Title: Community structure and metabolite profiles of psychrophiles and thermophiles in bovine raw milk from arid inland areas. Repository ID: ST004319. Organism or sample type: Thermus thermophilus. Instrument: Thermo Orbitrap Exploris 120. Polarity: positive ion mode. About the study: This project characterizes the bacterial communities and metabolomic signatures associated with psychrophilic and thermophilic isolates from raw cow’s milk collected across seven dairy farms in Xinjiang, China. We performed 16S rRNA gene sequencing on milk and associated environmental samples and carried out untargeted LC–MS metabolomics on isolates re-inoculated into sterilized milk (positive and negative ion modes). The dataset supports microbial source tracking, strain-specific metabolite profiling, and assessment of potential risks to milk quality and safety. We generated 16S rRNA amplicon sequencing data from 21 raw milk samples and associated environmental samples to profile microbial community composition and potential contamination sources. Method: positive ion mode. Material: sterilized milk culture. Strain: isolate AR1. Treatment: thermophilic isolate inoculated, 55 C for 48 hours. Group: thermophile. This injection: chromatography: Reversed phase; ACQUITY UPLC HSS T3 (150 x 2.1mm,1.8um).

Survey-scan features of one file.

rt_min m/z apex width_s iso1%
1.13 231.084 7.5e4 2 -
1.13 102.091 7.2e4 2 -
1.13 385.344 7.2e4 2 -
1.13 108.081 6.9e4 2 -
1.13 242.892 6.8e4 3 -
1.13 316.103 6.4e4 2 -
1.13 286.093 6.4e4 2 -
1.13 573.370 5.5e4 2 -
1.13 144.957 4.2e4 6 -
1.13 204.087 4.1e4 3 -
1.13 178.982 4.0e4 2 -
1.13 196.155 3.8e4 2 -
1.13 128.107 3.8e4 3 -
1.13 210.113 3.7e4 2 -
1.14 173.079 3.8e5 2 -
1.14 151.097 3.6e5 2 8
1.14 162.972 3.6e5 2 -
1.14 205.999 2.3e5 2 -
1.14 268.104 2.3e5 2 9
1.14 122.097 2.2e5 2 -
1.14 152.057 2.2e5 2 -
1.14 145.097 1.8e5 2 -
1.14 203.998 1.6e5 2 -
1.14 352.124 1.6e5 2 17
1.14 137.046 1.5e5 2 -
1.14 233.982 1.3e5 2 -
1.14 113.035 1.1e5 4 -
1.14 521.336 1.1e5 2 27
1.14 125.071 1.1e5 2 -
1.14 191.983 9.9e4 2 -
1.14 252.109 9.4e4 2 -
1.14 168.975 8.6e4 2 -
1.14 180.982 8.6e4 2 -
1.14 161.973 8.1e4 2 -
1.14 189.983 7.9e4 2 -
1.14 180.102 7.7e4 3 -
1.14 238.144 7.0e4 2 -
1.14 182.081 6.9e4 2 -
1.14 205.000 6.5e4 2 -
1.14 264.704 6.4e4 2 -
1.14 284.099 6.3e4 2 -
1.14 114.967 6.3e4 55 -
1.14 208.134 5.2e4 2 -
1.14 187.983 5.0e4 2 -
1.14 167.079 4.8e4 2 -
1.14 203.972 4.8e4 2 -
1.14 236.128 4.7e4 2 -
1.14 206.175 4.6e4 2 -
1.14 203.000 4.6e4 2 -
1.14 170.081 4.3e4 3 -
1.14 121.040 4.3e4 2 -
1.14 180.088 4.1e4 1 -
1.14 146.956 4.1e4 2 -
1.14 208.000 3.9e4 2 -
1.14 169.978 2.1e5 20 -
1.14 156.138 1.4e5 2 -
1.14 127.050 9.1e4 2 -
1.14 166.098 8.6e4 2 -
1.14 252.160 7.3e4 2 -
1.14 148.956 6.5e4 2 -
1.14 135.945 4.9e4 67 -
1.14 133.515 4.6e4 2 -
1.14 203.178 4.4e4 2 -
1.14 138.092 4.2e4 3 -
1.15 210.002 4.0e4 2 -
1.15 136.076 4.0e4 3 -
1.15 193.139 3.8e4 2 -
1.15 302.197 3.7e5 2 14
1.16 112.018 2.8e5 3 -
1.16 221.170 1.5e5 3 26
1.16 244.192 6.4e4 3 -
1.18 181.026 3.8e5 3 -
1.18 198.053 7.1e4 3 -
1.18 226.084 6.6e4 3 -
1.18 153.998 1.6e5 16 -
1.18 203.008 7.0e4 3 -
1.18 236.939 4.5e4 86 -
1.19 181.993 4.9e4 9 -
1.19 102.013 4.6e4 4 -
1.20 115.964 2.3e5 6 -
1.20 156.991 7.6e4 44 -
1.20 112.018 2.7e5 4 -
1.21 158.977 3.9e4 15 -
1.23 232.980 2.7e5 3 6
1.23 125.986 1.6e5 189 -
1.23 209.964 4.9e4 3 -
1.24 159.965 1.2e5 93 -
1.24 217.957 8.4e4 3 -
1.24 102.013 4.4e4 4 -
1.24 183.989 4.3e4 42 -
1.26 112.018 2.7e5 5 -
1.26 163.940 7.4e4 99 -
1.27 346.223 6.5e4 4 22
1.27 133.086 3.9e4 3 -
1.28 240.181 5.4e4 3 -
1.29 174.977 4.8e4 67 -
1.30 184.961 7.9e4 84 -
1.30 265.196 5.4e4 13 -
1.30 204.967 1.3e5 144 -
1.30 217.999 4.5e4 49 -
1.30 120.081 3.8e4 4 -
1.31 115.964 2.1e5 3 -
1.31 166.086 8.9e4 4 -
1.31 187.960 4.8e4 56 -
1.32 102.013 4.8e4 4 -
1.34 258.887 5.8e4 41 -
1.34 394.135 5.6e4 15 -
1.35 128.971 4.7e4 53 -
1.35 485.359 3.8e5 4 30
1.35 159.962 7.1e4 77 -
1.35 184.170 4.4e4 4 -
1.36 521.336 1.2e5 4 27
1.36 108.081 4.1e4 3 -
1.36 199.988 3.5e5 181 -
1.36 118.528 9.6e4 32 -
1.37 156.966 2.6e5 115 5
1.37 102.092 3.8e4 4 -
1.37 115.964 1.9e5 3 -
1.38 187.094 1.3e5 4 -
1.38 166.984 7.1e4 4 -
1.38 227.983 4.9e4 60 -
1.39 112.018 2.5e5 3 7
1.39 115.964 1.9e5 3 -
1.40 165.112 4.8e4 4 -
1.43 102.013 5.2e4 8 -
1.43 119.014 4.7e4 29 -
1.45 300.199 9.4e4 33 -
1.46 120.024 1.2e5 19 -
1.48 258.170 2.4e5 4 16
1.52 127.039 1.5e5 7 -
1.52 287.889 4.3e4 99 -
1.54 346.223 3.5e5 6 -
1.54 115.964 1.6e5 2 -
1.55 316.212 1.1e5 11 24
1.55 347.226 7.1e4 6 -
1.57 101.012 3.8e4 23 -
1.58 102.013 4.8e4 2 -
1.58 115.964 1.7e5 6 -
1.59 130.008 1.6e5 37 -
1.60 162.998 2.9e5 147 -
1.62 127.039 1.5e5 5 -
1.63 102.013 5.2e4 3 -
1.64 239.149 1.3e5 7 -
1.65 124.087 1.1e5 18 -
1.69 115.964 1.5e5 2 8
1.73 155.093 6.6e4 5 -
1.75 112.018 1.9e5 3 -
1.78 102.013 4.4e4 10 -
1.78 127.039 1.7e5 185 -
1.78 120.024 1.2e5 21 -
1.79 302.197 6.0e4 7 -
1.80 115.964 1.4e5 6 -
1.83 114.967 3.9e4 2 -
1.85 102.013 4.5e4 5 -
1.86 111.020 3.9e5 2 -
1.86 112.018 1.6e5 9 -
1.88 115.964 1.4e5 6 -
1.91 199.157 4.6e4 9 36
1.92 111.968 1.4e5 42 -
1.94 111.020 3.5e5 5 -
1.95 102.013 4.6e4 6 -
1.96 133.086 4.0e4 7 -
1.98 100.510 3.1e5 18 -
1.98 209.139 3.1e5 9 14
2.00 231.121 2.7e5 9 10
2.00 124.087 9.5e4 24 -
2.00 254.197 3.8e4 8 -
2.02 111.020 3.6e5 4 -
2.02 138.986 4.5e4 106 -
2.05 293.191 5.2e4 16 -
2.05 148.019 8.4e4 153 -
2.06 112.018 1.6e5 15 -
2.06 130.008 1.4e5 5 -
2.08 115.964 1.3e5 9 -
2.11 111.020 3.6e5 4 -
2.13 111.020 3.5e5 2 -
2.14 102.013 4.2e4 8 -
2.14 265.196 9.3e4 13 -
2.14 120.024 1.1e5 19 -
2.15 114.967 5.3e4 22 -
2.16 130.008 1.4e5 13 -
2.16 201.045 4.7e4 7 -
2.16 114.066 1.0e5 37 -
2.17 139.982 3.6e5 133 -
2.18 167.977 1.7e5 148 -
2.18 157.042 4.1e4 5 -
2.18 102.013 4.8e4 11 -
2.19 184.486 5.7e4 12 -
2.19 140.982 4.0e4 74 -
2.20 141.979 3.7e4 114 -
2.20 115.964 1.3e5 3 -
2.22 111.020 3.7e5 7 -
2.24 126.972 1.2e5 122 -
2.24 114.967 4.2e4 9 -
2.31 115.964 1.2e5 4 -
2.33 115.964 1.1e5 1 -
2.35 117.935 5.4e4 91 -
2.36 111.020 3.4e5 8 -
2.36 102.013 3.9e4 2 -
2.39 130.008 1.3e5 80 -
2.39 317.216 1.2e5 10 -
2.40 114.967 3.8e4 14 -
2.41 102.013 3.8e4 2 -
2.43 120.024 1.1e5 9 -
2.45 283.176 5.5e4 10 -
2.47 192.077 4.7e4 7 -
2.52 115.964 1.2e5 12 -
2.55 209.139 4.3e4 6 -
2.57 111.969 1.2e5 66 -
2.58 115.964 1.0e5 2 -
2.63 324.217 4.4e4 138 -
2.64 120.024 1.0e5 65 -
2.65 115.964 1.1e5 9 16
2.66 102.013 4.0e4 6 -
2.71 114.087 3.7e4 1 -
2.73 102.013 3.8e4 3 -
2.74 227.176 5.6e4 4 -
2.74 115.964 1.0e5 2 -
2.74 136.073 4.4e4 5 -
2.79 115.964 1.0e5 4 -
2.81 114.066 1.0e5 18 -
2.86 149.024 2.8e5 7 -
2.86 115.964 1.0e5 3 -
2.86 114.964 4.3e4 3 -
2.89 102.013 3.9e4 5 -
2.91 115.964 9.8e4 3 -
2.96 114.091 3.7e5 5 -
2.99 114.066 8.8e4 3 -
3.00 114.964 4.0e4 66 -
3.03 124.087 1.1e5 41 -
3.05 115.964 1.1e5 7 -
3.05 253.165 6.7e4 10 -
3.07 190.993 1.7e5 158 -
3.08 115.964 9.8e4 5 -
3.15 102.091 5.8e4 8 -
3.16 115.964 9.9e4 4 -
3.18 264.189 8.9e4 9 -
3.20 124.087 1.4e5 11 -
3.22 115.964 8.9e4 3 -
3.23 585.376 9.0e4 8 -
3.23 169.050 5.8e4 7 -
3.24 293.191 3.2e5 8 35
3.24 208.134 7.5e4 29 -
3.25 586.379 4.1e4 6 -
3.26 130.159 2.9e5 7 9
3.27 360.239 3.7e4 5 -
3.32 124.087 1.7e5 7 -
3.32 310.374 5.5e4 2 -
3.33 100.510 2.5e5 30 -
3.34 202.181 1.5e5 6 15
3.34 163.039 5.0e4 6 -
3.36 114.967 4.0e4 43 -
3.36 768.538 1.1e5 4 41
3.37 124.087 1.9e5 3 -
3.37 271.178 2.5e5 4 31
3.37 363.763 1.5e5 3 23
3.37 128.951 8.9e4 77 -
3.37 252.160 6.6e4 20 -
3.37 599.391 5.4e4 7 37
3.37 302.197 5.0e4 3 -
3.37 724.511 3.7e4 3 -
3.38 115.964 9.1e4 11 -
3.38 192.139 6.8e4 18 -
3.38 246.847 5.3e4 3 -
3.38 300.199 3.2e5 9 40
3.38 124.087 2.1e5 1 -
3.38 344.228 1.2e5 4 -
3.38 327.202 5.2e4 3 -
3.38 376.124 4.7e4 16 -
3.38 102.092 3.9e4 8 -
3.39 315.205 3.7e5 4 40
3.39 629.402 9.3e4 3 45
3.41 227.500 3.6e5 3 47
3.41 318.218 1.2e5 5 -
3.41 340.746 1.1e5 2 38
3.41 113.096 1.0e5 4 13
3.44 420.783 6.2e4 2 44
3.45 245.136 3.7e5 4 12
3.45 223.154 3.0e5 4 12
3.45 394.135 8.6e4 23 -
3.45 280.858 9.3e4 3 40
3.46 124.087 2.7e5 5 -
3.46 293.191 1.4e5 4 48
3.47 375.767 3.7e4 4 -
3.48 223.488 5.7e4 2 -
3.48 868.554 5.3e4 4 64
3.49 261.523 6.3e4 4 47
3.50 272.151 4.6e4 14 -
3.50 270.854 2.4e5 3 54
3.50 405.778 1.5e5 3 45
3.50 412.768 1.4e5 3 80
3.51 456.794 3.0e5 9 50
3.51 286.202 6.0e4 6 -
3.52 278.186 3.1e5 4 33
3.52 161.060 1.8e5 3 -
3.52 280.186 5.2e4 5 50
3.52 337.218 4.6e4 3 -
3.52 241.672 1.1e5 6 -
3.52 256.179 6.9e4 2 55
3.52 117.091 4.5e4 3 -
3.52 322.227 4.0e4 5 -
3.53 149.117 1.3e5 4 -
3.53 315.205 1.9e5 3 35
3.53 131.107 4.7e4 4 -
3.54 504.349 2.0e5 10 22
3.54 241.922 7.7e4 6 -
3.54 635.368 7.5e4 3 40
3.54 321.893 6.9e4 7 -
3.54 149.978 6.3e4 3 -
3.55 253.430 6.9e4 9 -
3.56 114.091 1.4e5 27 -
3.57 124.087 3.3e5 7 -
3.57 504.851 1.3e5 9 -
3.57 337.571 5.3e4 5 -
3.58 112.018 1.8e5 74 -
3.58 323.528 3.9e4 3 41
3.58 369.907 5.7e4 2 -
3.59 352.247 6.1e4 10 -
3.59 457.797 5.4e4 9 -
3.60 124.087 3.5e5 2 -
3.60 336.903 3.4e5 9 42
3.60 277.933 6.9e4 3 -
3.60 271.197 5.6e4 2 -
3.61 264.186 3.4e5 8 -
3.61 322.212 1.7e5 4 41
3.61 219.102 4.4e4 2 -
3.62 388.255 2.2e5 3 -
3.62 277.682 6.6e4 8 -
3.62 222.149 5.8e4 22 -
3.62 299.196 5.7e4 4 -
3.62 576.872 5.7e4 8 51
3.62 412.786 4.3e4 2 -
3.62 447.788 5.8e4 5 -
3.62 371.228 5.5e4 3 -
3.62 275.526 4.9e4 4 -
3.62 370.242 4.5e4 7 -
3.63 478.807 3.8e4 8 -
3.63 223.488 1.7e5 3 39
3.63 436.146 1.0e5 9 -
3.63 302.196 4.8e4 3 -
3.64 351.913 2.0e5 11 -
3.64 298.862 1.2e5 2 -
3.64 264.437 1.1e5 2 -
3.64 274.691 2.5e5 6 24
3.64 635.368 2.4e5 2 38
3.64 193.139 8.1e4 2 -
3.64 289.190 6.3e4 4 -
3.64 385.251 4.0e4 6 -
3.64 282.222 3.8e4 11 -
3.65 274.942 1.5e5 8 -
3.65 838.544 1.1e5 3 60
3.65 319.540 6.6e4 3 67
3.65 275.514 5.2e4 3 -
3.65 448.291 4.8e4 4 -
3.65 209.147 4.5e4 3 -
3.65 293.192 1.6e5 3 33
3.65 365.919 1.2e5 10 72
3.66 288.689 2.6e5 6 -
3.66 202.108 5.4e4 4 -
3.66 288.940 1.4e5 7 -
3.66 548.375 9.7e4 11 70
3.66 384.583 1.4e5 5 -
3.66 208.812 1.2e5 3 -
3.66 576.370 7.7e4 10 -
3.66 399.592 7.2e4 6 -
3.66 507.303 3.7e4 2 -
3.67 926.596 4.7e4 4 66
3.67 555.365 3.0e5 3 33
3.67 285.194 1.2e5 3 31
3.67 114.066 1.0e5 175 -
3.67 318.869 7.6e4 3 40
3.67 338.204 7.4e4 2 54
3.67 171.126 5.9e4 3 -
3.67 193.144 4.0e4 9 -
3.68 350.207 1.1e5 4 50
3.68 384.917 8.1e4 7 -
3.68 337.218 4.5e4 3 -
3.69 215.126 2.3e5 9 -
3.69 399.258 1.1e5 7 -
3.69 366.588 4.3e4 9 -
3.69 506.802 4.0e4 6 -
3.69 169.076 2.7e5 3 11
3.69 299.695 1.6e5 7 -
3.69 598.383 8.4e4 9 97
3.69 353.214 3.7e4 4 -
3.70 375.248 2.0e5 6 -
3.70 299.946 1.2e5 6 -
3.70 177.055 8.9e4 3 -
3.70 245.136 8.6e4 6 -
3.70 372.220 7.6e4 3 -
3.70 491.797 2.6e5 3 56
3.70 561.365 2.1e5 6 25
3.70 446.239 1.8e5 2 23
3.70 281.938 1.1e5 4 -
3.70 375.582 5.8e4 6 -
3.71 267.181 2.8e5 3 -
3.71 223.154 1.7e5 5 15
3.71 643.418 1.5e5 3 43
3.71 982.586 4.9e4 3 55
3.71 284.207 4.6e4 3 -
